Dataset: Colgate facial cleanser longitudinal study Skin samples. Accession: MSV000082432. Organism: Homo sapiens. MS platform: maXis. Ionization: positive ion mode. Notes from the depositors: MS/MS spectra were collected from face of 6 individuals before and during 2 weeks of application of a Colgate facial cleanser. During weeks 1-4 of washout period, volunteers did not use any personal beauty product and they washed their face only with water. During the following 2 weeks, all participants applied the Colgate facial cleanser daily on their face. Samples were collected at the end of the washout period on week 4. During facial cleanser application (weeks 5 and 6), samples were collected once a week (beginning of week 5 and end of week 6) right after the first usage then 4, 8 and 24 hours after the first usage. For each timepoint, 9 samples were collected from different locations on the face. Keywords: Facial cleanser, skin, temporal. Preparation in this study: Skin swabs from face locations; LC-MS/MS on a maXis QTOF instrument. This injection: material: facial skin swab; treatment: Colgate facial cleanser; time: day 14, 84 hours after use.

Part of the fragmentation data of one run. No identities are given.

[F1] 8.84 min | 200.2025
99.0788 17, 200.2020 100

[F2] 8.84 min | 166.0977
164.9895 11, 165.1060 21, 166.0969 100

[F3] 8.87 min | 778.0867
113.0997 8, 115.0744 8, 117.0921 8, 175.1286 15, 213.1646 9, 233.1684 9, 237.1531 8, 241.1442 9, 258.0624 8, 291.2133 8, 297.9261 10, 317.9463 10, 347.2471 8, 360.2049 8, 389.2497 9, 412.3586 10, 519.4028 10, 693.9902 100, 695.0058 19, 736.0276 23, 775.5807 17, 778.0908 63

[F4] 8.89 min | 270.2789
181.1512 96, 251.1177 100, 252.1981 77

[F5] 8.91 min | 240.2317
111.0452 27, 133.0836 19, 153.1283 18, 169.1517 24, 200.2022 13, 223.1691 13, 223.2067 22, 240.2292 100

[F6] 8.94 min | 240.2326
137.1371 15, 163.0762 20, 221.1803 16, 240.2352 100

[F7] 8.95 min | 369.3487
81.0719 64, 93.0676 46, 107.0845 43, 109.0925 42, 125.0597 49, 137.0940 46, 147.1171 56, 151.1167 50, 159.1210 62, 161.1319 59, 175.1460 48, 199.1864 50, 204.1769 46, 215.1836 64, 229.1960 68, 259.2378 59, 269.2556 46, 280.1592 41, 309.2113 41, 355.0671 100, 367.3445 91, 367.3852 47

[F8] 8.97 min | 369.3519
109.0982 17, 110.1048 22, 123.0808 42, 147.0664 19, 147.1192 20, 155.9377 19, 159.1182 13, 161.1306 36, 175.1525 19, 178.1646 16, 195.0880 19, 200.1567 17, 215.1733 14, 233.2253 15, 243.2159 16, 268.2759 16, 285.0094 19, 313.2892 13, 323.3233 13, 355.0651 23, 367.3361 23, 369.3558 100

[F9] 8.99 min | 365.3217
81.0723 15, 107.0901 9, 157.1027 18, 172.1247 10, 185.1403 8, 193.1205 8, 195.1218 16, 198.1925 12, 199.1514 3, 209.0746 8, 215.1396 13, 223.1734 8, 247.1422 7, 251.1729 13, 253.1892 3, 345.3192 10, 363.2894 5, 365.3182 100

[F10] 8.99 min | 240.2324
109.1028 36, 157.1025 3, 188.9726 14, 240.2341 100

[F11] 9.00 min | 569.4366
141.0883 18, 141.1648 13, 164.9178 16, 172.1527 11, 197.1434 15, 209.1490 7, 233.1713 8, 242.1730 9, 279.1597 10, 288.0731 12, 290.2750 8, 299.1381 8, 325.9361 12, 367.3648 15, 408.3791 8, 453.3216 9, 507.3900 7, 515.2803 10, 566.2954 11, 567.4359 7, 567.5181 11, 569.4387 100

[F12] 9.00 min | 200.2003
185.0205 16, 194.9669 4, 200.1973 100

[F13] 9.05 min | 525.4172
95.0859 11, 123.0799 9, 177.0765 8, 181.1151 6, 193.1431 8, 224.2349 6, 236.2358 30, 239.1714 10, 248.2386 7, 254.2475 10, 263.2379 7, 264.2670 16, 342.2120 6, 383.3173 9, 402.3714 8, 452.4091 6, 463.3846 7, 478.4563 7, 491.4557 11, 508.4684 43, 523.4238 9, 525.4166 100

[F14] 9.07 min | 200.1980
111.0425 100, 121.1163 39

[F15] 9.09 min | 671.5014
87.0453 3, 101.0620 4, 113.0639 3, 117.0901 5, 119.0753 4, 124.0872 3, 133.0854 4, 175.1323 4, 191.1671 3, 197.1092 3, 255.2300 3, 257.2521 3, 269.2239 4, 291.2148 3, 361.0360 4, 478.3229 3, 589.4252 4, 653.4761 3, 657.5154 3, 669.4740 4, 669.5778 5, 671.5055 100

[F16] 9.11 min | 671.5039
85.0943 10, 87.0453 18, 105.0688 11, 117.0896 18, 119.0955 9, 124.0869 13, 149.0219 8, 171.1376 13, 175.1287 19, 177.1104 16, 199.1992 8, 201.1694 9, 203.1309 20, 233.1780 13, 242.2853 12, 251.1604 9, 271.1819 10, 287.7001 8, 419.3449 9, 477.3864 13, 589.4230 7, 671.5066 100

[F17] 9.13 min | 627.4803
99.0801 3, 101.0955 3, 111.1142 3, 115.1124 12, 173.1520 9, 174.1573 2, 175.1338 8, 185.1350 2, 187.1124 3, 189.1251 3, 190.1250 2, 214.1618 2, 231.1945 7, 233.1682 4, 243.1722 2, 255.1528 2, 273.1803 2, 313.2773 2, 383.2408 3, 609.4812 2, 624.0391 2, 627.4763 100

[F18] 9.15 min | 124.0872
121.9669 1, 124.0870 100

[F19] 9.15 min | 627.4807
87.0426 4, 117.1149 5, 154.0618 4, 159.1360 5, 173.1526 5, 175.1368 6, 200.1168 4, 233.1727 8, 234.1714 4, 267.1607 4, 269.7096 5, 280.2701 7, 309.1110 5, 316.3349 5, 329.2473 6, 378.2787 4, 411.3745 6, 429.3613 4, 440.4084 5, 567.5382 5, 625.4867 5, 627.4738 100

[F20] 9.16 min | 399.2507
147.1162 21, 197.1257 27, 199.0730 17, 203.1211 24, 211.1264 20, 233.0794 14, 256.8422 5, 296.2947 17, 299.1644 100, 300.1828 28, 365.1923 15, 381.1332 14, 381.3520 17, 397.1918 23, 397.3657 22, 399.2562 90

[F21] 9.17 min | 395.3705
91.0554 17, 172.1225 22, 179.1788 18, 189.1258 15, 190.1276 9, 246.9854 7, 255.2059 16, 276.2738 31, 287.2801 17, 297.2505 15, 337.2524 13, 349.2906 19, 377.2658 33, 393.1815 15, 393.2191 10, 393.3387 15, 395.3693 100

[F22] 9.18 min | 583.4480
163.1473 4, 172.1421 2, 175.1357 6, 227.1418 2, 235.2171 4, 251.1939 4, 255.2396 4, 260.1738 3, 285.2685 3, 295.1825 3, 313.2644 3, 328.2327 3, 370.3278 4, 421.3224 3, 437.3422 3, 494.2638 2, 546.5084 3, 553.4377 4, 562.5201 4, 568.4792 2, 581.5397 6, 583.4525 100

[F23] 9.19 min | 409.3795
95.0855 17, 109.1003 19, 123.0799 18, 124.0897 21, 137.1303 25, 149.1336 33, 175.1509 16, 179.1754 14, 189.1696 18, 191.1739 29, 215.1750 11, 229.1961 24, 243.2148 12, 245.2217 13, 257.2263 41, 273.1390 24, 307.1891 11, 327.3026 17, 389.2681 13, 407.2249 20, 407.3632 11, 409.3780 100

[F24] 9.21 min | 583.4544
81.0290 4, 107.0874 5, 172.1471 3, 175.1314 4, 203.1799 3, 207.0955 3, 208.1196 3, 216.1854 3, 239.1710 3, 257.8721 5, 266.2482 3, 278.2886 3, 282.2752 3, 283.2691 4, 308.3001 2, 310.3037 3, 327.3019 3, 399.2767 4, 408.3605 3, 418.1692 4, 495.7290 3, 583.4517 100

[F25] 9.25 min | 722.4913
185.1499 4, 327.0755 8, 328.0806 4, 383.1366 14, 384.1408 3, 439.2040 28, 440.2048 10, 495.2618 55, 496.2686 17, 551.3245 36, 552.3357 19, 607.3889 30, 608.3881 12, 663.4504 100, 664.4604 53, 665.4600 13, 685.4363 3

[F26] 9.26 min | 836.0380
85.0639 27, 101.0960 24, 102.0957 25, 115.0767 24, 117.0904 68, 135.0675 32, 155.1148 34, 173.1062 28, 176.1403 24, 177.1149 23, 203.1230 22, 213.1705 27, 215.1220 25, 255.2273 25, 279.2314 28, 310.2848 27, 406.3251 26, 445.1180 23, 495.2660 25, 543.9669 35, 808.0160 39, 836.0298 100

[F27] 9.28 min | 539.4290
95.0839 11, 98.0935 10, 109.0998 10, 117.0903 10, 147.1214 9, 171.1350 9, 203.1218 10, 238.2557 10, 250.2563 32, 251.2648 10, 268.2597 10, 282.2942 17, 284.3051 9, 285.2543 8, 304.2808 14, 371.1015 9, 492.5021 11, 504.4884 14, 522.4830 15, 536.5546 9, 537.2690 10, 539.4332 100

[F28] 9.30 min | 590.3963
175.1293 15, 199.1662 16, 219.2082 14, 279.0775 100, 280.0797 38, 306.1612 13, 307.1119 16, 311.2555 39, 335.1369 49, 363.1666 26, 364.1577 14, 391.2066 25, 392.2068 13, 419.2330 94, 420.2402 46, 475.2885 84, 476.2993 41, 497.4529 13, 503.8944 14, 511.3005 15, 531.3644 49, 532.3558 26

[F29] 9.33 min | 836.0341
87.0433 22, 101.0965 18, 117.0894 40, 157.1279 22, 175.1352 31, 188.1040 18, 189.1592 15, 200.1170 15, 247.0027 16, 258.1658 22, 261.1656 18, 266.1844 17, 287.1760 16, 299.9252 17, 344.1071 16, 376.1940 21, 447.2808 16, 585.9831 16, 621.4033 17, 808.0014 34, 809.0079 21, 836.0247 100

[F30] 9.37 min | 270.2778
95.0909 18, 175.1121 9, 215.1501 24, 226.1372 17, 251.1616 16, 251.2099 19, 270.2754 100
